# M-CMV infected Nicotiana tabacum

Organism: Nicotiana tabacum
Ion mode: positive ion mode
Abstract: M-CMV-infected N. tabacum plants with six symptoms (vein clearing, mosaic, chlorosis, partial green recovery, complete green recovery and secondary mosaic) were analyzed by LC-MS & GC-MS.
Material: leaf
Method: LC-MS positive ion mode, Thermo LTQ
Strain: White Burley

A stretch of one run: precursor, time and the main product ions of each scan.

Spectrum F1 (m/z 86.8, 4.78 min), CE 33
• (69.0, 1)
• (86.8, 100)

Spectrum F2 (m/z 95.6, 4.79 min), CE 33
• (94.9, 44)
• (95.9, 100)

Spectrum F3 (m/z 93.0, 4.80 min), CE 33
• (60.8, 28)
• (74.0, 2)
• (93.1, 100)

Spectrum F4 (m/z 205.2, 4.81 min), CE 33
• (149.0, 7)
• (169.1, 10)
• (170.2, 29)
• (186.0, 50)
• (187.0, 100)
• (188.0, 7)

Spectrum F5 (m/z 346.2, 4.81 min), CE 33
• (155.1, 4)
• (172.9, 14)
• (195.2, 13)
• (213.0, 100)
• (275.3, 55)
• (293.2, 62)
• (311.1, 41)

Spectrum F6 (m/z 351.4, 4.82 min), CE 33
• (235.2, 35)
• (236.2, 4)
• (253.1, 11)
• (281.3, 48)
• (282.3, 9)
• (315.3, 7)
• (333.3, 100)
• (334.3, 16)

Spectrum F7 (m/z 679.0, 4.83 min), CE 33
• (235.1, 5)
• (315.4, 9)
• (332.7, 7)
• (333.3, 15)
• (351.2, 100)
• (367.2, 5)
• (385.4, 8)
• (514.5, 10)
• (515.5, 10)
• (516.6, 12)
• (645.5, 5)
• (649.5, 9)
• (660.2, 8)
• (661.6, 19)

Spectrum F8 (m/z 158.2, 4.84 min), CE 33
• (101.9, 69)
• (116.1, 5)
• (139.0, 3)
• (158.2, 100)

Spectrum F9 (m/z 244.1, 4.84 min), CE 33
• (226.2, 100)

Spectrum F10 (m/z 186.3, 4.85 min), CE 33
• (56.9, 77)
• (70.9, 100)
• (85.0, 73)
• (99.0, 12)
• (110.0, 8)
• (113.0, 5)
• (152.9, 5)
• (154.0, 7)
• (157.1, 5)
• (167.1, 20)
• (168.1, 12)
• (169.1, 39)

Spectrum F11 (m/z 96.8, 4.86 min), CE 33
• (69.0, 1)
• (96.8, 100)

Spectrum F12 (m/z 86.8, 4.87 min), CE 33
• (68.8, 1)
• (86.9, 100)

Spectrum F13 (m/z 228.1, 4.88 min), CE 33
• (94.9, 4)
• (175.1, 60)
• (193.2, 100)
• (210.2, 42)
• (211.2, 78)

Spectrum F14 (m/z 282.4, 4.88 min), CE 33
• (250.2, 100)
• (251.3, 13)

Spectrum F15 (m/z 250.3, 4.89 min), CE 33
• (114.9, 17)
• (137.0, 31)
• (169.0, 17)
• (173.1, 51)
• (175.2, 16)
• (203.1, 26)
• (205.1, 21)
• (207.3, 17)
• (217.0, 27)
• (218.0, 35)
• (221.1, 13)
• (231.1, 57)
• (232.1, 100)
• (233.1, 91)

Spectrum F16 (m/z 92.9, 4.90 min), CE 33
• (60.7, 36)
• (92.9, 100)

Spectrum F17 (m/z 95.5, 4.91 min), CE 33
• (67.0, 100)

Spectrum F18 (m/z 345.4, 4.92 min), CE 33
• (211.2, 9)
• (229.1, 6)
• (261.3, 5)
• (291.3, 9)
• (297.3, 5)
• (298.2, 5)
• (299.1, 5)
• (309.3, 23)
• (310.5, 8)
• (312.2, 9)
• (313.2, 7)
• (326.4, 30)
• (327.2, 100)
• (328.3, 38)

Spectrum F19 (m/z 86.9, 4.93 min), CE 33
• (68.9, 1)
• (86.9, 100)

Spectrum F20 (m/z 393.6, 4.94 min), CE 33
• (361.4, 100)
• (362.4, 20)

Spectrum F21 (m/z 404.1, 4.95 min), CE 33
• (387.2, 100)

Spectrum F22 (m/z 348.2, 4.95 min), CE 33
• (195.0, 16)
• (213.1, 100)
• (295.2, 17)
• (313.2, 9)

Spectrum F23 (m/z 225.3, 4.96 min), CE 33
• (100.0, 100)
• (101.0, 6)
• (143.1, 7)
• (207.0, 7)

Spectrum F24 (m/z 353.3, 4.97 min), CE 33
• (195.1, 16)
• (235.2, 7)
• (316.4, 5)
• (317.4, 7)
• (318.4, 4)
• (320.6, 6)
• (325.3, 100)
• (326.3, 68)
• (334.3, 10)
• (335.3, 57)
• (336.4, 13)

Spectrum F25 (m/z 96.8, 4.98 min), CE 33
• (95.9, 100)
• (97.0, 47)

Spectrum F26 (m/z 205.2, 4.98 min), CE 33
• (149.1, 7)
• (168.9, 8)
• (169.9, 28)
• (186.1, 51)
• (187.1, 100)
• (188.1, 7)

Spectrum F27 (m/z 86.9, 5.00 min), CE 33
• (69.0, 1)
• (86.9, 100)

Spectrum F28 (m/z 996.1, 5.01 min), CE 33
• (504.4, 18)
• (588.3, 11)
• (731.5, 100)
• (732.6, 29)
• (784.2, 10)
• (792.5, 10)
• (853.6, 11)
• (854.6, 9)
• (903.1, 57)
• (918.1, 24)
• (918.9, 15)
• (927.4, 18)
• (932.5, 10)
• (955.3, 9)

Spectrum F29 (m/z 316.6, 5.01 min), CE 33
• (101.9, 5)
• (106.0, 8)
• (272.4, 5)
• (298.4, 100)
• (299.4, 20)

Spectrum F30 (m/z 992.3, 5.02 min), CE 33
• (375.2, 8)
• (488.3, 18)
• (602.2, 11)
• (715.5, 100)
• (716.5, 22)
• (717.6, 8)
• (776.0, 8)
• (853.6, 10)
• (902.9, 44)
• (903.7, 28)
• (910.6, 19)
• (919.3, 19)
• (932.5, 10)
• (936.0, 12)
